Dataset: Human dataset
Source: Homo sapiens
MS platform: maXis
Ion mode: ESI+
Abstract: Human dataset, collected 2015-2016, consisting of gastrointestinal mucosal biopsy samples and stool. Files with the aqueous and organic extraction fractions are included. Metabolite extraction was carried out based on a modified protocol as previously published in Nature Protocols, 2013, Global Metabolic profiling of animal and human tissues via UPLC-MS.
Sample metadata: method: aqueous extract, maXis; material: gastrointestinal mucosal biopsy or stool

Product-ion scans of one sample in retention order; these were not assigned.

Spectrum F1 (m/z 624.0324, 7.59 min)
ProductMz, int
393.9695, 36
413.9758, 26
415.9724, 27
455.9864, 28
475.9923, 29
477.9883, 53
540.0054, 157
541.0092, 22
558.0146, 53
622.0288, 999
624.0326, 33

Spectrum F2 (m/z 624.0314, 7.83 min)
ProductMz, int
393.9711, 25
413.9760, 24
415.9722, 21
455.9862, 27
475.9943, 35
477.9867, 65
540.0046, 145
541.0078, 22
558.0178, 50
622.0284, 999
624.0356, 33

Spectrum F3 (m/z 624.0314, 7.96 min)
ProductMz, int
331.9527, 28
393.9696, 46
413.9770, 25
415.9754, 24
455.9879, 28
475.9935, 40
477.9879, 61
540.0053, 129
558.0134, 49
622.0287, 999
624.0295, 27

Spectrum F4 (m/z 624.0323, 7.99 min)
ProductMz, int
393.9686, 26
455.9903, 28
475.9909, 28
477.9872, 44
540.0055, 116
541.0082, 23
558.0161, 39
622.0291, 999
624.0305, 22

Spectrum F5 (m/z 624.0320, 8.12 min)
ProductMz, int
393.9692, 28
413.9747, 21
455.9880, 34
475.9919, 28
477.9895, 52
540.0052, 141
558.0151, 48
622.0293, 999
624.0362, 26

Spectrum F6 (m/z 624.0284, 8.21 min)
ProductMz, int
393.9695, 22
415.9737, 24
455.9879, 24
475.9926, 34
477.9884, 55
540.0050, 125
558.0138, 46
622.0281, 999
624.0308, 30

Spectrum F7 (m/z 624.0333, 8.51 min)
ProductMz, int
393.9709, 26
415.9724, 22
455.9875, 31
475.9944, 26
477.9887, 60
540.0057, 130
541.0080, 21
558.0159, 43
622.0286, 999
624.0319, 27

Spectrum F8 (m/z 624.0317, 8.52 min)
ProductMz, int
393.9700, 27
413.9728, 24
455.9877, 27
475.9941, 24
477.9862, 59
540.0050, 122
558.0172, 45
622.0288, 999

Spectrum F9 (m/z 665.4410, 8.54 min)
ProductMz, int
104.1089, 132
127.0859, 111
169.0769, 134
289.9490, 121
372.7790, 120
389.9646, 127
393.9785, 121
467.1927, 111
498.9453, 128
540.0077, 146
595.7896, 116
605.4813, 116
621.7152, 140
622.0260, 999
623.0208, 206
623.0279, 139
624.0422, 146
665.4434, 512

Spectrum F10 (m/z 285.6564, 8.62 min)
ProductMz, int
104.1077, 400
112.9890, 459
118.9180, 417
124.9969, 537
136.9323, 629
150.0441, 140
154.9408, 295
162.9449, 679
166.0630, 142
180.9567, 249
184.0730, 999
192.9577, 404
207.9994, 195
210.9677, 295
236.9847, 133
251.1269, 122
255.0053, 125
258.0495, 182

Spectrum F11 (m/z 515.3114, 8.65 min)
ProductMz, int
104.1057, 466
146.9808, 193
162.9433, 61
180.9575, 54
184.0725, 65
240.1040, 53
313.2708, 312
335.2590, 50
415.2152, 66
431.1845, 86
459.2452, 999
460.2512, 76
467.2070, 50
477.2605, 57
478.3333, 154
479.2528, 51
485.7742, 113
515.3117, 86

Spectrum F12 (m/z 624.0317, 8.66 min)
ProductMz, int
393.9697, 35
413.9755, 20
455.9850, 37
475.9926, 30
477.9895, 48
540.0049, 121
541.0073, 24
558.0145, 45
622.0287, 999
624.0315, 33

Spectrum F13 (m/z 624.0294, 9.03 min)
ProductMz, int
393.9675, 31
455.9857, 25
477.9905, 46
540.0051, 105
558.0168, 50
622.0287, 999
624.0338, 21

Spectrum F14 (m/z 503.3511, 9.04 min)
ProductMz, int
154.9299, 135
272.0032, 112
281.8292, 106
298.0020, 133
320.3923, 106
330.9260, 120
340.3878, 110
343.9773, 112
351.9479, 124
352.3027, 135
361.2759, 130
379.2664, 130
391.1327, 114
399.1916, 110
413.2020, 122
421.1693, 118
459.2498, 296
503.3493, 999

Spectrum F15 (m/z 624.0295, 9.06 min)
ProductMz, int
393.9681, 23
413.9743, 30
455.9861, 43
475.9933, 34
477.9882, 52
540.0038, 127
541.0103, 21
558.0164, 61
622.0286, 999
624.0317, 24

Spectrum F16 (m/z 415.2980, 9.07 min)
ProductMz, int
128.9888, 93
136.9223, 83
154.9366, 79
155.0067, 85
172.9384, 171
203.9095, 78
210.9491, 87
217.0748, 87
286.8260, 97
299.8222, 81
302.1978, 94
316.8079, 89
341.0637, 85
369.1585, 94
371.1898, 82
395.1855, 86
413.3253, 212
415.3014, 999

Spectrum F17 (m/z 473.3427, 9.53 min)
ProductMz, int
115.9630, 128
145.0067, 117
175.0130, 108
205.0423, 114
240.8427, 105
263.8625, 103
269.8642, 112
282.2271, 108
284.9216, 155
292.3160, 105
340.7957, 143
343.7486, 116
346.9923, 121
369.0802, 117
393.1863, 126
413.2952, 123
448.8362, 112
473.3453, 999

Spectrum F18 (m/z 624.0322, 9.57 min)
ProductMz, int
393.9704, 30
413.9765, 23
415.9689, 22
475.9923, 27
477.9888, 53
540.0049, 124
558.0163, 49
622.0294, 999
624.0338, 28

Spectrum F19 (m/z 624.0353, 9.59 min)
ProductMz, int
393.9706, 34
415.9700, 24
455.9859, 34
475.9911, 40
477.9884, 64
540.0054, 159
541.0048, 21
558.0158, 44
622.0287, 999
624.0361, 26

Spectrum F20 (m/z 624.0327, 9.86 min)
ProductMz, int
331.9523, 26
393.9701, 30
413.9772, 29
415.9715, 30
455.9875, 27
475.9928, 33
477.9912, 62
540.0049, 126
558.0162, 43
622.0289, 999
624.0320, 21

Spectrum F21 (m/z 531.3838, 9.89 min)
ProductMz, int
238.1230, 107
245.7867, 141
281.9027, 118
283.1539, 127
289.9863, 95
332.9384, 95
340.7899, 113
342.2557, 100
346.8365, 137
371.2627, 123
386.3064, 109
388.8964, 128
414.3923, 113
433.1886, 106
435.8894, 97
441.8432, 116
451.1665, 104
531.3838, 999

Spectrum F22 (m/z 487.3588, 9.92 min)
ProductMz, int
122.0658, 98
163.0856, 95
168.9630, 105
186.9201, 93
194.0395, 95
221.9104, 95
240.1851, 103
256.9415, 150
262.9063, 108
315.9830, 98
322.3653, 107
323.8320, 93
326.9806, 110
341.9427, 93
355.9918, 103
372.7289, 100
423.1894, 137
487.3586, 999

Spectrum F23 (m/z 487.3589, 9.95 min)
ProductMz, int
97.9895, 71
185.9662, 78
254.8847, 79
258.1805, 81
278.0529, 78
294.7777, 71
312.9055, 70
319.8435, 79
322.9407, 72
331.9585, 133
358.4329, 113
383.9939, 79
395.0073, 71
396.0562, 71
433.0020, 68
461.7751, 80
463.1961, 79
487.3565, 999

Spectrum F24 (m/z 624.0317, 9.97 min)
ProductMz, int
393.9701, 34
413.9761, 20
415.9676, 22
455.9874, 29
475.9938, 36
477.9911, 55
540.0048, 112
541.0098, 30
558.0136, 43
622.0289, 999
624.0317, 29

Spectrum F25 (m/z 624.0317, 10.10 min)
ProductMz, int
393.9711, 31
413.9753, 22
415.9727, 22
455.9850, 24
475.9926, 31
477.9879, 53
540.0063, 122
558.0146, 41
622.0291, 999
624.0334, 33

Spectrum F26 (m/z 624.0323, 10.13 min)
ProductMz, int
393.9692, 38
413.9777, 26
415.9713, 24
455.9853, 27
475.9919, 34
477.9886, 48
540.0053, 138
558.0171, 53
622.0297, 999
624.0339, 28

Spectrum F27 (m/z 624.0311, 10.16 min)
ProductMz, int
393.9693, 32
413.9764, 23
415.9704, 20
475.9943, 34
477.9893, 61
540.0042, 136
558.0154, 39
622.0290, 999
624.0316, 28

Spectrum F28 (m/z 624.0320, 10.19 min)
ProductMz, int
393.9680, 36
413.9738, 31
415.9727, 23
455.9878, 26
475.9931, 35
477.9890, 55
540.0067, 150
558.0175, 56
622.0295, 999
624.0328, 32

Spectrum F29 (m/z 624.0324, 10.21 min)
ProductMz, int
393.9700, 29
413.9769, 22
415.9699, 21
455.9836, 24
475.9925, 34
477.9879, 47
540.0052, 127
558.0160, 43
622.0292, 999
624.0322, 24

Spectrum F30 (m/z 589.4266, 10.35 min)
ProductMz, int
203.9892, 140
220.8918, 121
267.0272, 125
269.1094, 121
341.1704, 148
355.3351, 129
357.2246, 142
363.0182, 123
366.7477, 123
402.2514, 134
410.8993, 136
425.0093, 148
467.2530, 144
496.3883, 117
525.4370, 125
539.7947, 138
557.8425, 146
589.4263, 999

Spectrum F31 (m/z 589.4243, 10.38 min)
ProductMz, int
161.0056, 72
214.9221, 70
268.9495, 77
307.6996, 70
361.8437, 83
376.1991, 76
392.8233, 88
405.8880, 75
413.1050, 97
414.2871, 75
423.3903, 87
432.7911, 86
444.3863, 95
445.1838, 97
474.7903, 76
482.1650, 75
486.9139, 83
589.4244, 999

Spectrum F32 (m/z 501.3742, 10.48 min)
ProductMz, int
164.9182, 61
235.9017, 72
269.1193, 52
272.8509, 66
297.1645, 51
305.1560, 56
312.1424, 76
335.0045, 55
336.1383, 51
341.2426, 58
344.8972, 59
349.3022, 54
403.7338, 62
408.2653, 72
408.8567, 51
446.9914, 56
459.0128, 55
501.3731, 999

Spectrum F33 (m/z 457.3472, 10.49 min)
ProductMz, int
220.9170, 105
281.8561, 107
295.8654, 104
312.8601, 107
313.2020, 121
317.2546, 102
319.1915, 141
319.8655, 126
323.9899, 102
329.8120, 97
333.2292, 97
334.1781, 107
340.8876, 107
359.0591, 97
391.7827, 100
402.3314, 105
412.7978, 125
457.3492, 999

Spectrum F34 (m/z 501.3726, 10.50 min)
ProductMz, int
135.9265, 141
147.0438, 111
162.9205, 111
191.1067, 171
249.9176, 119
288.3349, 113
299.8431, 119
302.9874, 121
305.0417, 145
305.3303, 133
335.9850, 119
340.8214, 123
354.9264, 129
365.8184, 121
370.3354, 151
376.2880, 119
488.7293, 129
501.3741, 999

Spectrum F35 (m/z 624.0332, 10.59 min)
ProductMz, int
393.9715, 26
455.9852, 30
475.9912, 33
477.9862, 68
540.0065, 129
558.0146, 55
622.0294, 999
624.0316, 40

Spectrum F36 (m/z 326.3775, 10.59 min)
ProductMz, int
98.9891, 87
172.9968, 91
184.2010, 118
186.2235, 134
187.2169, 89
190.1421, 91
192.8687, 89
193.0567, 113
197.0900, 84
210.8862, 91
215.8903, 92
220.8061, 92
220.8712, 158
229.8881, 103
280.9313, 116
292.1289, 94
319.1859, 100
326.3806, 999

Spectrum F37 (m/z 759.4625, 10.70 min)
ProductMz, int
124.9989, 128
136.9213, 118
184.0732, 857
184.1036, 140
185.0718, 138
234.1197, 126
244.0903, 118
352.1494, 161
401.2664, 128
433.1677, 128
505.0141, 124
575.0884, 136
593.3387, 120
610.2899, 120
611.0276, 118
637.0886, 136
692.2762, 124
759.4650, 999

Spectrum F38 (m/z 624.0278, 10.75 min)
ProductMz, int
393.9697, 22
413.9768, 24
475.9925, 28
477.9879, 54
540.0074, 134
558.0153, 42
622.0293, 999
624.0327, 30

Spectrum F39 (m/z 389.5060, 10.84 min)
ProductMz, int
104.1007, 112
111.1194, 101
182.0784, 100
188.9855, 106
223.0710, 100
224.0650, 129
257.1583, 101
281.2780, 101
303.2173, 144
330.9294, 98
331.9439, 116
343.1919, 999
343.2724, 107
344.1962, 265
345.1851, 130
350.9145, 100
361.2047, 331
362.2069, 130

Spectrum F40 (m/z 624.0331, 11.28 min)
ProductMz, int
331.9532, 26
393.9695, 27
415.9734, 26
475.9911, 29
477.9883, 63
540.0051, 131
541.0078, 25
558.0152, 55
622.0286, 999
624.0327, 26

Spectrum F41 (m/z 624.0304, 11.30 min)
ProductMz, int
331.9520, 22
393.9714, 26
413.9756, 21
415.9685, 24
455.9873, 24
475.9944, 26
477.9910, 55
540.0043, 165
558.0172, 51
622.0283, 999
624.0316, 28

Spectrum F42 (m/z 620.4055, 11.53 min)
ProductMz, int
269.9359, 70
289.9443, 90
331.9532, 114
351.9590, 67
353.9512, 58
393.9708, 232
395.9624, 68
413.9774, 134
415.9711, 116
455.9856, 208
457.9837, 92
475.9943, 272
477.9890, 444
478.9825, 84
540.0051, 999
541.0106, 73
558.0130, 359
559.0193, 62

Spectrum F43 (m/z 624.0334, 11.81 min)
ProductMz, int
393.9696, 30
413.9748, 34
415.9730, 29
455.9854, 35
475.9924, 38
477.9892, 67
540.0057, 144
558.0156, 46
622.0285, 999
624.0321, 25

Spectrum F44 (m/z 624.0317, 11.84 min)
ProductMz, int
331.9521, 23
393.9692, 34
413.9749, 22
415.9747, 26
455.9857, 31
475.9937, 35
477.9889, 65
540.0062, 132
541.0093, 25
558.0143, 43
622.0281, 999
624.0280, 28

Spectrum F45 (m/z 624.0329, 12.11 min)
ProductMz, int
331.9549, 25
393.9712, 51
413.9777, 23
415.9690, 22
455.9867, 34
475.9909, 34
477.9877, 53
540.0057, 143
558.0156, 52
622.0282, 999
624.0327, 31

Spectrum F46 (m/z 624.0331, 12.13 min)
ProductMz, int
331.9531, 20
393.9702, 45
413.9780, 30
415.9734, 23
455.9859, 33
475.9929, 56
477.9885, 66
540.0063, 145
541.0087, 24
558.0159, 70
622.0281, 999
624.0331, 25

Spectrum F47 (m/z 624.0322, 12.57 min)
ProductMz, int
351.9632, 20
393.9695, 28
455.9868, 28
475.9946, 21
477.9889, 41
540.0053, 108
558.0150, 40
622.0295, 999
624.0350, 27

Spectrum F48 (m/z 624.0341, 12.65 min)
ProductMz, int
393.9710, 35
413.9760, 22
415.9722, 26
455.9877, 30
475.9917, 48
477.9874, 76
540.0042, 119
558.0147, 60
622.0296, 999
624.0338, 34

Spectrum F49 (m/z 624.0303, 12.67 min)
ProductMz, int
393.9728, 37
413.9765, 31
415.9711, 29
455.9911, 34
475.9927, 27
477.9901, 39
540.0046, 137
541.0035, 30
558.0139, 68
622.0294, 999
624.0345, 21

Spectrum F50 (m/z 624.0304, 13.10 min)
ProductMz, int
331.9526, 20
393.9701, 27
413.9732, 25
415.9729, 27
455.9848, 27
475.9910, 30
477.9866, 60
540.0043, 147
541.0046, 27
558.0162, 60
622.0285, 999
624.0341, 36

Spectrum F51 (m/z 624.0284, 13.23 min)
ProductMz, int
393.9713, 36
413.9748, 25
415.9737, 29
455.9888, 35
475.9927, 28
477.9893, 49
540.0036, 146
558.0146, 35
622.0297, 999
624.0305, 26

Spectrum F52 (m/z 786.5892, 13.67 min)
ProductMz, int
162.9078, 44
184.0729, 999
184.8850, 115
185.0769, 44
185.8849, 45
186.0735, 45
196.9531, 42
247.2348, 43
267.2159, 51
284.0153, 43
284.8154, 73
286.9037, 48
339.2910, 46
504.3394, 52
527.7115, 44
599.5266, 58
605.5453, 211
786.5884, 105

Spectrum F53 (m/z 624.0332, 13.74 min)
ProductMz, int
331.9530, 23
393.9716, 26
455.9862, 33
457.9805, 20
475.9943, 37
477.9869, 48
540.0071, 141
558.0128, 48
622.0294, 999
624.0348, 25

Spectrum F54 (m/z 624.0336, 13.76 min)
ProductMz, int
351.9567, 20
393.9713, 39
413.9784, 27
415.9715, 31
455.9845, 31
475.9926, 50
477.9886, 47
540.0048, 145
541.0105, 27
558.0165, 46
622.0285, 999
624.0349, 30

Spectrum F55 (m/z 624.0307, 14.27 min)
ProductMz, int
289.9424, 21
393.9706, 34
413.9794, 34
415.9736, 25
455.9872, 30
475.9937, 43
477.9893, 59
540.0054, 147
541.0079, 34
558.0131, 46
622.0284, 999
624.0330, 24

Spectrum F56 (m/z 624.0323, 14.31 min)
ProductMz, int
393.9698, 32
415.9683, 20
455.9851, 31
475.9912, 26
477.9874, 69
540.0054, 117
541.0043, 20
558.0175, 30
622.0278, 999
624.0381, 31

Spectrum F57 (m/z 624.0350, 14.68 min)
ProductMz, int
289.9410, 22
331.9503, 21
393.9703, 35
413.9795, 30
415.9713, 26
455.9831, 21
475.9961, 41
477.9917, 52
540.0076, 115
541.0052, 24
558.0198, 31
622.0280, 999
624.0379, 32

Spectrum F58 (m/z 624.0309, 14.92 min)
ProductMz, int
351.9584, 21
395.9675, 29
413.9723, 28
415.9730, 22
455.9846, 38
475.9954, 30
477.9902, 39
540.0058, 128
541.0139, 21
558.0171, 36
622.0292, 999

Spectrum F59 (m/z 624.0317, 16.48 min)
ProductMz, int
331.9536, 21
393.9699, 27
413.9756, 28
415.9710, 25
455.9860, 31
475.9925, 23
477.9884, 55
540.0046, 130
558.0158, 44
622.0291, 999
624.0307, 28

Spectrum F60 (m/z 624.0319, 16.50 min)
ProductMz, int
393.9709, 48
413.9748, 24
455.9888, 23
475.9933, 30
477.9874, 51
540.0050, 128
541.0063, 23
558.0141, 44
622.0287, 999
624.0291, 36

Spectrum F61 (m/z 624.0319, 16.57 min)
ProductMz, int
393.9695, 30
455.9860, 31
475.9944, 31
477.9871, 51
540.0049, 118
558.0165, 41
622.0285, 999
624.0300, 24

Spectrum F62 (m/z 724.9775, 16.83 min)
ProductMz, int
152.0619, 137
293.7667, 137
434.8213, 159
436.7865, 143
458.8922, 135
521.6880, 165
602.0134, 203
622.0234, 150
637.9382, 135
638.9321, 165
671.8641, 165
683.9413, 143
685.9482, 172
701.9597, 999
702.9673, 282
703.9529, 353
713.9391, 152
714.0014, 150

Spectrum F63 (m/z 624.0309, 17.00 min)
ProductMz, int
393.9700, 32
413.9749, 20
455.9856, 26
475.9924, 36
477.9882, 43
540.0049, 118
558.0151, 35
622.0282, 999
624.0302, 23

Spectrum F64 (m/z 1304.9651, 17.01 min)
ProductMz, int
549.4587, 107
595.1472, 85
602.0244, 94
622.0320, 176
623.0366, 97
681.9403, 98
683.9570, 240
685.9495, 191
701.9640, 999
702.9732, 215
703.9624, 567
704.9462, 173
711.9576, 134
713.9388, 89
867.8757, 127
1197.4388, 87
1250.7809, 84
1304.9667, 388

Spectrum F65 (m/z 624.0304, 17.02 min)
ProductMz, int
393.9697, 31
455.9868, 26
475.9918, 31
477.9878, 49
540.0047, 126
558.0161, 53
622.0283, 999
624.0303, 27

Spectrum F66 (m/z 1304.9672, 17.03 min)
ProductMz, int
528.6567, 196
622.0280, 327
682.1168, 117
683.9391, 621
684.9510, 178
685.9234, 355
701.9551, 999
702.9540, 331
703.8163, 147
703.9568, 755
704.1649, 168
710.0074, 119
711.9489, 164
713.9538, 605
970.3542, 119
1069.8945, 139
1137.1707, 115
1304.9540, 277
